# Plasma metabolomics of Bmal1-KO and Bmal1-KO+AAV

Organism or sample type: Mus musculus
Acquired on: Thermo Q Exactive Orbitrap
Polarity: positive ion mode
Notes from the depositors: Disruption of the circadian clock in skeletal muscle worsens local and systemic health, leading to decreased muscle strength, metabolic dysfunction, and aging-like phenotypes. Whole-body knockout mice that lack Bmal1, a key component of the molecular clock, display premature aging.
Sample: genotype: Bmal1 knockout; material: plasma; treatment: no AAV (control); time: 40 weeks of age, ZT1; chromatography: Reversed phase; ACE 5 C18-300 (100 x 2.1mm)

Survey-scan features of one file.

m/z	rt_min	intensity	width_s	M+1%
157.085	17.02	1.2e5	2	-
74.048	17.02	1.2e5	2	-
162.090	17.02	1.2e5	2	-
141.078	17.02	1.0e5	2	-
71.061	17.02	9.4e4	3	-
75.056	17.02	1.0e5	2	-
167.092	17.02	5.8e5	3	8
135.079	17.02	3.3e5	2	-
127.050	17.02	2.5e5	3	-
152.081	17.02	1.7e5	2	-
109.064	17.02	1.6e5	2	-
204.137	17.02	1.4e5	3	15
108.068	17.02	1.2e5	2	-
118.049	17.02	1.1e5	1	-
138.066	17.03	7.7e5	3	-
112.063	17.03	7.2e5	2	-
96.056	17.03	6.2e5	2	-
120.056	17.03	6.0e5	3	6
137.082	17.03	5.2e5	3	-
94.053	17.03	3.0e5	2	-
220.118	17.03	2.9e5	3	-
176.105	17.03	2.7e5	2	-
74.061	17.03	1.7e5	2	-
110.071	17.03	1.3e5	28	-
370.353	17.03	1.2e5	2	-
111.055	17.03	1.2e5	2	-
114.066	17.03	1.0e5	3	-
243.134	17.03	1.0e5	3	-
125.071	17.03	7.4e5	3	9
115.050	17.03	7.4e5	5	-
154.060	17.03	3.3e5	3	-
165.076	17.03	3.2e5	3	-
97.040	17.03	1.7e5	4	-
126.087	17.03	1.3e5	2	-
180.089	17.03	9.6e4	2	-
126.066	17.03	7.4e5	3	-
137.094	17.03	5.8e5	5	-
107.060	17.03	4.8e5	4	-
98.048	17.03	4.4e5	4	-
169.084	17.03	1.9e5	4	-
161.082	17.05	6.2e5	4	7
72.045	17.06	9.4e4	1	-
79.055	17.37	1.3e5	14	-
83.061	17.45	2.2e5	4	-
